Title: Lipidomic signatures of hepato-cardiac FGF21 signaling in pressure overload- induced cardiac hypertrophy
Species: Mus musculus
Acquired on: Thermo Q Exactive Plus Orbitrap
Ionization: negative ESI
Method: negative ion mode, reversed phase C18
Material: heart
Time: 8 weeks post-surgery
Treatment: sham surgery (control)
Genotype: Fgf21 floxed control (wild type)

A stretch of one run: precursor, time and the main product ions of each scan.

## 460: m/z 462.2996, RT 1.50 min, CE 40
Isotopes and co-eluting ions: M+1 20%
m/z	интенсивность [%]
78.9575	100
462.2995	83
140.0108	25
196.0373	23
265.2541	13
152.9947	5

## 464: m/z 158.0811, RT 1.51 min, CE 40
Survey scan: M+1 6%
m/z	интенсивность [%]
115.9194	100
116.0704	24
58.0283	23
158.0816	12
114.0910	7
140.0706	6
141.8892	6
116.9274	5
99.9243	4
98.0597	4

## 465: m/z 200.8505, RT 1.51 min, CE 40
m/z	интенсивность [%]
99.9244	100
158.8921	5

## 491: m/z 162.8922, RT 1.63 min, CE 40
m/z	интенсивность [%]
162.8926	100
145.8896	8
92.9943	5
116.9196	4
142.9919	3
118.9915	2
118.9225	2
142.9244	1
70.1026	1
116.9270	1

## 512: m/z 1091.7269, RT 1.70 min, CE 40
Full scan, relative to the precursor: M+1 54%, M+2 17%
m/z	интенсивность [%]
508.3409	100
283.2641	80
78.9575	13
568.3618	5
224.0697	5

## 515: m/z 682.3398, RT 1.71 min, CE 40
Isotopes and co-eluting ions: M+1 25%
m/z	интенсивность [%]
115.9194	100
158.9744	32
100.9322	4
116.9270	3

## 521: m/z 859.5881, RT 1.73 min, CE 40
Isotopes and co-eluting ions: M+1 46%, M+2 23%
m/z	интенсивность [%]
115.9194	100
158.9747	22

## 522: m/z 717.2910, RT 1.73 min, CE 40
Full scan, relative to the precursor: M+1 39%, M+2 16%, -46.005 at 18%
m/z	интенсивность [%]
90.9322	100
91.9300	92
149.9358	90
193.9267	76
78.9575	61
432.9441	37
90.9219	37
146.9219	29
600.6006	28
284.8822	27

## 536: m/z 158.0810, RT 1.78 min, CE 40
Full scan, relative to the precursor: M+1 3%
m/z	интенсивность [%]
115.9194	100
116.0704	20
58.0283	17
158.0813	7
114.0910	6
141.8895	4
140.0705	4
116.9272	4
100.9320	3
98.0598	3

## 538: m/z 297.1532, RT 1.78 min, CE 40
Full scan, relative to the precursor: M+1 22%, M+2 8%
m/z	интенсивность [%]
297.1531	100
183.0114	49
197.0267	4
256.9845	4
184.0192	3
228.9885	2
216.9896	2
216.0099	2

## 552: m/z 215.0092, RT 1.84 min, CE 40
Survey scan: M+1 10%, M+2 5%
m/z	интенсивность [%]
215.0097	100
182.8590	21
144.0080	15
197.8564	3
166.9914	3
171.0190	3
116.9941	2
116.9271	1
172.0040	1
194.9868	1

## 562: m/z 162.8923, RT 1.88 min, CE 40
m/z	интенсивность [%]
162.8926	100
92.9943	7
145.8895	6
116.9195	4
142.9915	4
118.9917	2
91.0177	1
119.0491	1
118.9224	1
116.9269	1

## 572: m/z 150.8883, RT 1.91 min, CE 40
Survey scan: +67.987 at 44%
m/z	интенсивность [%]
118.8985	100
150.8886	13
115.9195	4

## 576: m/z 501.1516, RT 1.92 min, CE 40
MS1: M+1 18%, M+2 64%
m/z	интенсивность [%]
212.9209	100
230.9318	88
156.8937	66
469.1607	43
140.8987	33
154.9143	31
182.9102	23
255.2336	21
155.8858	20
172.8888	12

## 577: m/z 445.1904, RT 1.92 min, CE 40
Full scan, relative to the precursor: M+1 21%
m/z	интенсивность [%]
99.9244	100
116.9272	94
115.9193	26
117.9351	8
413.2020	8
255.2347	5
145.0075	4

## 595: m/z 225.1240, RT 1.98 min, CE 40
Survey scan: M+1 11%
m/z	интенсивность [%]
164.8946	100
148.8995	77
225.1248	60
163.8866	46
61.9868	38
204.9905	34
182.1181	19
192.8895	19
92.9946	13
190.1324	8

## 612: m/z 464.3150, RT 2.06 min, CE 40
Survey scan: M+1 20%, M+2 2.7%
m/z	интенсивность [%]
78.9575	100
464.3146	92
140.0107	24
196.0374	24
267.2694	20
152.9948	3

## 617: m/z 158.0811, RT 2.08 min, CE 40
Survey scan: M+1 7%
m/z	интенсивность [%]
115.9194	100
116.0704	23
58.0283	19
158.0814	8
140.0705	6
141.8892	5
114.0912	5
100.9318	4
116.9271	3

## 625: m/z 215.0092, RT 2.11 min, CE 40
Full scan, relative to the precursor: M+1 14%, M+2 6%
m/z	интенсивность [%]
215.0096	100
182.8588	26
144.0080	15
194.9868	4
197.8563	4
166.9911	4
171.0192	3
116.9942	2
128.9942	2
116.9274	1

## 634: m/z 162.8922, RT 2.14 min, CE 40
m/z	интенсивность [%]
162.8926	100
145.8895	7
92.9943	5
116.9196	3
142.9918	2
118.9228	2
118.9917	1
116.9271	1
91.0176	1
142.9245	1

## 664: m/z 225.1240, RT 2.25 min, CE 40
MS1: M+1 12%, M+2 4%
m/z	интенсивность [%]
164.8946	100
148.8996	75
163.8867	53
225.1244	45
61.9869	29
204.9891	28
192.8896	23
182.1186	21
92.9941	7
156.9901	7

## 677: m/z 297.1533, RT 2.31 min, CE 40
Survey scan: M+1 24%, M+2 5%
m/z	интенсивность [%]
297.1529	100
183.0114	48
197.0267	5
184.0193	3
256.9845	3
228.9893	3
216.0112	2
209.0023	2

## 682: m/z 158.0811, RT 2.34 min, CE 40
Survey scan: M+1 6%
m/z	интенсивность [%]
115.9194	100
116.0704	20
58.0284	17
158.0813	9
114.0911	5
140.0708	4
116.9275	4
141.8894	4
99.9244	4
100.9322	3

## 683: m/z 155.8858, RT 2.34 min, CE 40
m/z	интенсивность [%]
155.8860	100
139.8910	9
58.0283	3
84.0441	2

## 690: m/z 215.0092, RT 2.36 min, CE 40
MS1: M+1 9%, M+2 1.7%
m/z	интенсивность [%]
215.0098	100
182.8592	32
144.0079	14
166.9913	5
197.8559	4
194.9871	3
171.0196	3
128.9944	3
116.9275	2
116.9939	2

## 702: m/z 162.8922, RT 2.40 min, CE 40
m/z	интенсивность [%]
162.8925	100
145.8895	7
92.9943	5
116.9195	4
142.9919	2
118.9914	1
118.9230	1
94.9927	1
119.0493	1
142.9243	1

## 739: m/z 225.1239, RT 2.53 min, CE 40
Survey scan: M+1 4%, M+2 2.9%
m/z	интенсивность [%]
164.8946	100
148.8995	77
225.1241	38
61.9869	35
163.8872	34
204.9897	21
192.8894	21
111.0048	7
130.9910	6
68.9938	6

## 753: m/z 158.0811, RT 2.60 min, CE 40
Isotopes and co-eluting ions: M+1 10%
m/z	интенсивность [%]
115.9194	100
116.0705	25
58.0283	21
158.0813	11
114.0914	7
141.8895	7
99.9246	5
140.0708	5
116.9272	4
142.8899	3

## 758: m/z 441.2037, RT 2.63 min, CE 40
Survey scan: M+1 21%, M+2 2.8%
m/z	интенсивность [%]
441.2036	100
254.1559	11
294.1499	5
348.1984	5
384.1351	4
333.1749	4
278.1192	3
70.0820	2
231.0450	2
349.3050	1

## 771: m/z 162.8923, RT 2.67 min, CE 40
m/z	интенсивность [%]
162.8926	100
92.9943	8
145.8897	8
142.9919	4
116.9195	4
118.9912	2
91.0175	1
119.0491	1
142.9235	1
119.0129	1

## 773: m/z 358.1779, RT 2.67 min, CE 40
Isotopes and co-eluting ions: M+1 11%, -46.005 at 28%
m/z	интенсивность [%]
116.9272	100
358.1785	75
99.9243	60
115.9194	30
346.1787	4

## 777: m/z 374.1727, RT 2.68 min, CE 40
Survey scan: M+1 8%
m/z	интенсивность [%]
374.1733	100
115.9194	97
99.9245	28
100.9320	3
116.9275	3

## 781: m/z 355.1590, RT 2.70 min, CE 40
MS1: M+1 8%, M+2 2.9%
m/z	интенсивность [%]
116.9272	100
355.1592	83
99.9244	57
115.9194	36
68.9504	5
231.0054	4

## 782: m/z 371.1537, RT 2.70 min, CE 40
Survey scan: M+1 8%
m/z	интенсивность [%]
371.1543	100
115.9194	89
99.9244	23
100.9319	5
118.9227	5
116.9276	4
354.1472	4
157.8922	3
250.7646	3

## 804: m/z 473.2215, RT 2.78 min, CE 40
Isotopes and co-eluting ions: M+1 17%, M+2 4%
m/z	интенсивность [%]
99.9244	100
116.9272	87
115.9194	24
441.2322	8
117.9350	8

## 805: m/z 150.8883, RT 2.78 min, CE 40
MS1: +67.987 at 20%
m/z	интенсивность [%]
118.8985	100
150.8885	14
115.9194	4

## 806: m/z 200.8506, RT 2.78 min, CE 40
m/z	интенсивность [%]
99.9243	100
158.8920	4

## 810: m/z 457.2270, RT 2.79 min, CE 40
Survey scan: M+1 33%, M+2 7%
m/z	интенсивность [%]
115.9194	100
116.9272	6
172.9538	6
99.9243	6
457.2271	4

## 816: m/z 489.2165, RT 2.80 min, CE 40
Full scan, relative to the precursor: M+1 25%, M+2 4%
m/z	интенсивность [%]
115.9194	100
99.9243	10
116.9267	8

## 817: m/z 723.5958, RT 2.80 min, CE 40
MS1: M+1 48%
m/z	интенсивность [%]
283.2640	100
723.5979	21
284.2655	3

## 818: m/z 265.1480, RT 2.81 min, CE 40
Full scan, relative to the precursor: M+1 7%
m/z	интенсивность [%]
96.9587	100
265.1481	86
216.9897	5
244.9847	4
79.9557	4
204.9913	3

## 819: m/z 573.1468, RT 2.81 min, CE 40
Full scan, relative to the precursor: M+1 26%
m/z	интенсивность [%]
99.9244	100
199.8505	88
116.9273	34
467.1167	16
256.8864	14
541.1564	14
483.1175	13
216.8548	12
115.9196	12
226.8757	9

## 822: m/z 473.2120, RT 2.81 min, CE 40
m/z	интенсивность [%]
99.9244	100
116.9272	95
115.9194	25
117.9350	10
441.2317	10

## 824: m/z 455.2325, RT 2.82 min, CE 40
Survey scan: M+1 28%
m/z	интенсивность [%]
113.9249	100
115.9196	32
99.9246	9
170.9385	8
114.9325	6
455.2362	4
170.9597	4
290.9868	4
97.9296	3

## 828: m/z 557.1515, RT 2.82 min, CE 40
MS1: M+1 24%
m/z	интенсивность [%]
200.8584	100
99.9243	59
199.8505	4
116.9270	4
176.8614	3
524.5791	3
92.9622	3

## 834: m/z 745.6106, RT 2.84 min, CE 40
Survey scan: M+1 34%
m/z	интенсивность [%]
60.9074	100
614.5171	99
519.8762	84
467.6631	81
195.7708	80
557.5894	79
220.0451	75
87.8924	71
73.0808	69

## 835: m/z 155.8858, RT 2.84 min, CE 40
m/z	интенсивность [%]
155.8860	100
139.8909	11
84.0440	3
58.0282	2
61.9867	2
123.0316	1
121.9389	1

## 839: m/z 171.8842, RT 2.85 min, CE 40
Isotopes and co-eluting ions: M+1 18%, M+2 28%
m/z	интенсивность [%]
125.8912	100
61.9869	72
130.0861	50
58.0284	26
128.1067	15
154.0867	14
112.0754	12
171.8838	8

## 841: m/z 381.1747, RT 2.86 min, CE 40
m/z	интенсивность [%]
381.1765	100
99.9243	93
116.9270	84
96.9585	57
115.9190	54
334.9816	38
222.7811	34

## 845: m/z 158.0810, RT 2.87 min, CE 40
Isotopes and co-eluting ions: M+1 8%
m/z	интенсивность [%]
115.9194	100
116.0704	23
58.0283	18
158.0812	9
114.0912	6
140.0706	5
116.9274	4
141.8892	3
98.0599	3

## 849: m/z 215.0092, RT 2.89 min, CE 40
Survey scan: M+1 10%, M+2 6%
m/z	интенсивность [%]
215.0097	100
182.8592	36
144.0078	16
197.8564	4
128.9941	4
166.9928	3
194.9872	3
114.9329	2
116.9269	2
116.9944	2

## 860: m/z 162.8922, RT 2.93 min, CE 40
m/z	интенсивность [%]
162.8926	100
145.8895	7
92.9943	6
116.9195	4
142.9911	2
118.9911	1
119.0494	1
118.9229	1
142.9238	1
91.0174	1

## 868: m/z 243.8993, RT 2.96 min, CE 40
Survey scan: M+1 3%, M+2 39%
m/z	интенсивность [%]
61.9868	100
159.8929	37
243.8997	20
197.9058	20
200.8506	15
99.9243	9
100.9246	5

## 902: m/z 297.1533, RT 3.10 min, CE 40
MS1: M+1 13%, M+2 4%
m/z	интенсивность [%]
297.1529	100
183.0113	43
197.0269	6
256.9837	3
216.0101	3
184.0189	2
228.9901	2
199.8506	2
236.9989	1

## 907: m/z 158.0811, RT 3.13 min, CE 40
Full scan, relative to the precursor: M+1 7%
m/z	интенсивность [%]
115.9194	100
116.0703	29
58.0283	24
158.0813	11
114.0912	7
98.0595	5
141.8895	5
116.9274	5
140.0701	4
100.9326	4

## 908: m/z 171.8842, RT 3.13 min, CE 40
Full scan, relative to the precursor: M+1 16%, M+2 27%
m/z	интенсивность [%]
125.8912	100
61.9869	68
130.0861	40
58.0284	19
128.1069	13
154.0863	11
112.0752	9
171.8842	5

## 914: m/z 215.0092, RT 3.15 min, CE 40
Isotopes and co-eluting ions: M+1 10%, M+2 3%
m/z	интенсивность [%]
215.0097	100
182.8592	35
144.0080	14
194.9865	6
197.8564	5
166.9912	4
114.9325	3
171.0185	2
116.9945	2
195.0044	2

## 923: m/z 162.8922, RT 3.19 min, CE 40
m/z	интенсивность [%]
162.8926	100
145.8897	7
92.9942	5
116.9196	3
142.9919	3
118.9915	2
91.0173	1
92.9890	1
118.9228	1
135.0444	1

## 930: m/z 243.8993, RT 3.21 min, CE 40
m/z	интенсивность [%]
61.9868	100
159.8929	22
197.9059	19
243.8998	18
200.8508	8
99.9243	5

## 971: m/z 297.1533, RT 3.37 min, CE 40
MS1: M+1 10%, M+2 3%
m/z	интенсивность [%]
297.1529	100
183.0113	53
197.0270	6
216.0089	3
256.9842	2
184.0191	2
228.9897	2
62.9624	2

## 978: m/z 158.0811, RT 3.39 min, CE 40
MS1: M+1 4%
m/z	интенсивность [%]
115.9194	100
116.0704	26
58.0283	23
158.0814	13
114.0910	7
140.0707	6
98.0599	5
141.8888	4
116.9270	4

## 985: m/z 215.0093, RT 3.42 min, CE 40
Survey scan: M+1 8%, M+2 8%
m/z	интенсивность [%]
215.0098	100
182.8588	40
144.0080	16
194.9864	5
116.9945	5
197.8563	4
166.9919	4
171.0192	3
195.0059	3
171.1006	2

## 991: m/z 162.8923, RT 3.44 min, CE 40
m/z	интенсивность [%]
162.8927	100
145.8896	8
92.9944	6
142.9913	3
116.9194	3
118.9914	2
91.0177	1
135.0440	1
68.9943	1
114.9996	1

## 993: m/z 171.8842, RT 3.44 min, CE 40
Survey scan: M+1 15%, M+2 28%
m/z	интенсивность [%]
125.8912	100
61.9869	69
130.0862	41
58.0283	21
128.1067	15
154.0863	14
112.0751	11
171.8838	5

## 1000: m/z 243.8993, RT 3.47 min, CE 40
m/z	интенсивность [%]
61.9868	100
159.8930	24
197.9059	22
243.8999	19
200.8507	8
99.9244	5
100.9244	3

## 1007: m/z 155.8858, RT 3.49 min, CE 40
m/z	интенсивность [%]
155.8861	100
139.8908	10
84.0440	4
58.0282	3
71.9087	1
58.0309	1

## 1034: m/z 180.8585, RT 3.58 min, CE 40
m/z	интенсивность [%]
180.8583	100
136.9825	32
92.9922	26
163.8867	15
164.8950	9
68.9941	4
115.9196	4
132.9891	4
161.0006	3
160.9843	3

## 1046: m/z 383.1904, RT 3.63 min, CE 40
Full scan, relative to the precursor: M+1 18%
m/z	интенсивность [%]
116.9272	100
383.1910	96
99.9244	58
115.9195	35

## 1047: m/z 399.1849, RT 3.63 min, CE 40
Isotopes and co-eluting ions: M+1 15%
m/z	интенсивность [%]
399.1858	100
115.9194	99
99.9244	30
100.9322	6
116.9270	6

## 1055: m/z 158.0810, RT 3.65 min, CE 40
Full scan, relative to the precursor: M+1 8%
m/z	интенсивность [%]
115.9194	100
116.0704	24
58.0283	19
158.0814	8
114.0912	7
140.0705	5
98.0597	4
100.9320	4
141.8895	4
99.9243	3

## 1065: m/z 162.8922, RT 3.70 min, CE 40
m/z	интенсивность [%]
162.8926	100
145.8895	7
92.9943	7
116.9194	3
142.9917	3
118.9913	2
91.0172	1
119.0125	1
119.0487	1
121.0393	1

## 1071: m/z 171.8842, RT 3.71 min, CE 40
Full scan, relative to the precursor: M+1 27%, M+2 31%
m/z	интенсивность [%]
125.8912	100
61.9868	71
130.0861	40
58.0283	19
154.0865	10
112.0756	9
128.1067	9
171.8836	7

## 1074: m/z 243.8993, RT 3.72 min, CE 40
m/z	интенсивность [%]
61.9868	100
159.8929	25
197.9058	22
243.8996	20
200.8507	9
99.9243	5
100.9245	3

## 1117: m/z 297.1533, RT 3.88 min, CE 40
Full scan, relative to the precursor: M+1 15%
m/z	интенсивность [%]
297.1529	100
183.0113	52
197.0271	5
184.0194	3
199.8510	2
276.9896	2
256.9839	2

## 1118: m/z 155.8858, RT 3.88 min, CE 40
m/z	интенсивность [%]
155.8860	100
139.8909	11
84.0439	4
58.0283	4
123.0308	1

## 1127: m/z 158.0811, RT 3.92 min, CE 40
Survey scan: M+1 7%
m/z	интенсивность [%]
115.9194	100
116.0704	27
58.0283	25
158.0813	10
114.0911	7
140.0705	7
98.0597	7
141.8895	5
100.9324	4
116.9273	4

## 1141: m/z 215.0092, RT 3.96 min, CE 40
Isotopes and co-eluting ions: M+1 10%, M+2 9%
m/z	интенсивность [%]
215.0097	100
182.8595	41
144.0083	13
197.8563	6
166.9918	6
194.9874	5
116.9943	4
114.9332	3
171.1021	3
128.9945	3

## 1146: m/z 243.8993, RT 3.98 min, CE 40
m/z	интенсивность [%]
61.9869	100
159.8930	26
197.9059	20
243.8999	18
200.8507	8
99.9244	5

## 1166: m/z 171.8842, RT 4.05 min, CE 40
m/z	интенсивность [%]
125.8912	100
61.9868	65
130.0861	46
58.0283	22
154.0863	12
112.0756	11
128.1069	11
171.8837	7

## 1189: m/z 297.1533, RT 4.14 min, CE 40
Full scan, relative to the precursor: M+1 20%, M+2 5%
m/z	интенсивность [%]
297.1529	100
183.0114	53
197.0269	5
184.0190	3
199.8508	2
256.9842	2
216.0091	2
228.9896	2
68.9941	2
276.9898	2

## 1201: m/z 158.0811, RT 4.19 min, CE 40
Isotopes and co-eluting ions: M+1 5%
m/z	интенсивность [%]
115.9194	100
116.0704	25
58.0283	21
158.0815	12
114.0911	6
140.0707	6
98.0598	5
141.8890	5
100.9321	4
99.9242	3

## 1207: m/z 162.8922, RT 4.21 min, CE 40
m/z	интенсивность [%]
162.8926	100
92.9943	9
145.8895	6
142.9919	4
116.9194	2
118.9917	2
119.0491	1
91.0178	1
119.0124	1
135.0440	1

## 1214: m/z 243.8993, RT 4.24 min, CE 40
m/z	интенсивность [%]
61.9868	100
159.8929	28
197.9059	22
243.8998	21
200.8506	8
99.9244	5

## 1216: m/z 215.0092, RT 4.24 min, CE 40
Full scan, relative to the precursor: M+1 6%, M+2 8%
m/z	интенсивность [%]
215.0098	100
182.8594	43
144.0079	16
194.9867	7
166.9914	6
197.8559	6
116.9945	4
171.0189	4
172.0026	3
195.0045	3

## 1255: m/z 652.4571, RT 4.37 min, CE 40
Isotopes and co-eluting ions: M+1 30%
m/z	интенсивность [%]
367.3596	100
592.4381	61
78.9577	17
224.0696	8
376.1519	6
146.8320	5
196.2365	5

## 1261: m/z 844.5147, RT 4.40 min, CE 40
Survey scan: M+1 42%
m/z	интенсивность [%]
327.2333	100
279.2325	85
844.5056	55
78.9575	35
283.2414	33
830.5616	17
534.2859	17
696.0875	16
404.2384	15
513.3898	15

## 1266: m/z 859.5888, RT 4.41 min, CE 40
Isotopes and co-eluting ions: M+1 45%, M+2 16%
m/z	интенсивность [%]
115.9194	100
158.9746	26

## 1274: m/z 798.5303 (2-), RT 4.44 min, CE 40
m/z	интенсивность [%]
738.5082	100
279.2328	81
251.2020	54
253.2171	18
277.2163	14
527.5654	6
279.6137	5
185.6886	5
307.3732	4

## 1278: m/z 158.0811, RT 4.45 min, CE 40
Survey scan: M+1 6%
m/z	интенсивность [%]
115.9194	100
116.0704	24
58.0283	21
158.0814	9
114.0912	7
140.0707	6
98.0597	6
141.8894	5
100.9322	4
116.9271	4

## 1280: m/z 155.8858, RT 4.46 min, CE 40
m/z	интенсивность [%]
155.8861	100
139.8908	12
84.0439	5
58.0283	5
123.0315	1
97.0280	1
95.0361	1
96.0446	1
121.8687	1

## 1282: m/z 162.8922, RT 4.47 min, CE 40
m/z	интенсивность [%]
162.8926	100
92.9942	8
145.8895	6
142.9919	4
116.9197	3
69.0895	2
118.9914	1
68.9941	1
119.0491	1
143.0100	1

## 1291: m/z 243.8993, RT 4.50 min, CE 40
m/z	интенсивность [%]
61.9868	100
159.8929	29
197.9059	21
243.8999	20
200.8507	9
99.9244	5
115.9194	3
100.9247	3

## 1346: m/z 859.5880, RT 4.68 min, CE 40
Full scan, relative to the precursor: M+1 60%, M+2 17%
m/z	интенсивность [%]
115.9194	100
158.9746	21
116.9273	3
100.9319	3

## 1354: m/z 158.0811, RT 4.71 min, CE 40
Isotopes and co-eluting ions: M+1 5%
m/z	интенсивность [%]
115.9195	100
116.0704	27
58.0283	25
158.0815	12
114.0912	7
140.0706	7
141.8894	5
98.0597	5
100.9324	4
99.9245	4

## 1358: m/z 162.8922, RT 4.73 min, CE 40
m/z	интенсивность [%]
162.8926	100
92.9942	8
145.8896	7
142.9918	3
118.9913	2
116.9197	2
68.9941	1
94.9926	1
91.0178	1
119.0122	1

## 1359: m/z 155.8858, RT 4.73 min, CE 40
m/z	интенсивность [%]
155.8861	100
139.8909	8
58.0283	5
84.0441	5
69.0792	2
97.0284	1
57.0330	1
86.0231	1
133.0632	1
91.0361	1

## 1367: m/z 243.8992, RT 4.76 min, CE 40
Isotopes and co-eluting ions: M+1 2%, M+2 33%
m/z	интенсивность [%]
61.9869	100
159.8929	34
197.9059	21
243.8998	21
200.8507	11
99.9244	8
115.9195	6
100.9246	5

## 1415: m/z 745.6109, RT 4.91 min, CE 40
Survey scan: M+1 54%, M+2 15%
m/z	интенсивность [%]
78.9574	100
685.5296	98
699.6039	22
168.0421	20
489.7470	18
386.7826	17
62.9157	16
95.0856	15

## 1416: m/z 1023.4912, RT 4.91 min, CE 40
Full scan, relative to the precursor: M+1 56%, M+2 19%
m/z	интенсивность [%]
90.9321	100
91.9299	95
149.9358	84
193.9264	39
90.9222	34
93.9456	26
146.9223	24
192.9285	17
147.9199	17
109.9403	13

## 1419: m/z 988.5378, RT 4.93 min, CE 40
m/z	интенсивность [%]
115.9194	100
158.9746	25
99.9244	4

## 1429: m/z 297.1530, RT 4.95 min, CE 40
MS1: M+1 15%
m/z	интенсивность [%]
297.1530	100
183.0112	42
62.9625	5
197.0270	5
256.9838	4
228.9893	4
276.9902	4
209.0027	3
248.9967	2

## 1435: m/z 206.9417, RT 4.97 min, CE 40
m/z	интенсивность [%]
164.8947	100
206.9423	11
162.9817	10
118.9920	9
174.8604	8
116.9944	7
166.9919	7
92.9945	6
186.9983	5
148.8994	4

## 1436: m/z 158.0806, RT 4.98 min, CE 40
m/z	интенсивность [%]
115.9194	100
116.0704	22
58.0283	21
158.0815	10
114.0911	7
140.0706	6
141.8895	5
116.9273	4
100.9321	4
99.9244	4

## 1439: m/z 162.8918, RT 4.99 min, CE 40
m/z	интенсивность [%]
162.8926	100
92.9944	7
145.8895	6
142.9918	3
118.9916	1
68.9942	1
119.0492	1

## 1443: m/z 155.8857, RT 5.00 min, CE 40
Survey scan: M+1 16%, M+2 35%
m/z	интенсивность [%]
155.8860	100
139.8910	11
84.0439	4
58.0283	2
85.0279	1
57.0246	1

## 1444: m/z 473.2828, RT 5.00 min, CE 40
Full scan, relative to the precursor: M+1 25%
m/z	интенсивность [%]
473.2830	100
205.1590	18
457.2521	15
384.3975	3
51.9211	3
262.2352	3

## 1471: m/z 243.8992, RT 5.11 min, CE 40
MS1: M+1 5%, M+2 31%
m/z	интенсивность [%]
61.9868	100
159.8930	43
197.9060	21
243.9001	16
115.9195	13
200.8509	13
99.9244	10
100.9244	6

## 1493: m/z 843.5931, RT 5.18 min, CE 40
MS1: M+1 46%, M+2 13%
m/z	интенсивность [%]
115.9194	100
158.9747	19
116.9274	3

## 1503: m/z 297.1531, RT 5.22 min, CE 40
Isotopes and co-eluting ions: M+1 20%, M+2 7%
m/z	интенсивность [%]
297.1528	100
183.0114	63
197.0275	6
62.9624	4
256.9852	3
228.9906	3
276.9897	3
184.0193	2
248.9966	2
170.0036	2

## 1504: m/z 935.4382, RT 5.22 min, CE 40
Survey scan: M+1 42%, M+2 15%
m/z	интенсивность [%]
78.9575	100
579.1995	32
196.0374	23
535.2113	16
843.4309	13
279.2335	12
476.2776	10
270.9655	8
140.0106	7
288.9787	7

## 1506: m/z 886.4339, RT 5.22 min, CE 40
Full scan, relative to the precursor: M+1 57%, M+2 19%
m/z	интенсивность [%]
78.9575	100
196.8942	46
99.9244	37
279.2331	36
179.8917	27
886.4275	25
542.1981	24
115.9191	20
152.9953	16
868.4178	15

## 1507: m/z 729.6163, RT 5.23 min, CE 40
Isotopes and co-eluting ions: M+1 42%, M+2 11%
m/z	интенсивность [%]
72.7120	100
241.0470	99
156.8362	98
52.5001	94
87.1658	92

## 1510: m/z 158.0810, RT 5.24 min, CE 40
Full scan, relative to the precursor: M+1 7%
m/z	интенсивность [%]
115.9194	100
116.0704	25
58.0283	23
158.0811	12
114.0912	7
140.0705	7
99.9243	5
98.0597	5
100.9322	4
116.9271	4

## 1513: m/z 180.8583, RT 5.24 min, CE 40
m/z	интенсивность [%]
180.8584	100
163.8866	6
136.9826	3
164.8945	2
79.9557	2
132.9899	2
68.9941	2
161.0014	1
160.9850	1
140.9953	1

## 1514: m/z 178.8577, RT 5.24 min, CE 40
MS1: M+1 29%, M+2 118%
m/z	интенсивность [%]
178.8578	100
161.8847	17
162.8923	10
92.9944	4
111.0037	2
90.9968	2
159.0054	2
134.9866	2
116.9195	1

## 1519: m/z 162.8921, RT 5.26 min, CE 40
m/z	интенсивность [%]
162.8926	100
92.9941	10
145.8895	7
142.9915	5
116.9194	4
118.9912	2
119.0486	2
135.0437	1
94.9928	1
57.0058	1

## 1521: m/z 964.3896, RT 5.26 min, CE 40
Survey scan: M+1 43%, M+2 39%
m/z	интенсивность [%]
932.4002	100
78.9575	66
242.8604	55
115.9194	39
162.8925	34
604.1608	22
279.2332	13
241.8615	11
161.8933	10
218.9195	8

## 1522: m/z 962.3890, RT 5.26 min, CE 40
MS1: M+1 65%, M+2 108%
m/z	интенсивность [%]
930.4009	100
78.9575	57
240.8595	40
160.8917	34
602.1655	16
239.8610	16
159.8926	15
216.9189	8
279.2335	7
471.1253	6
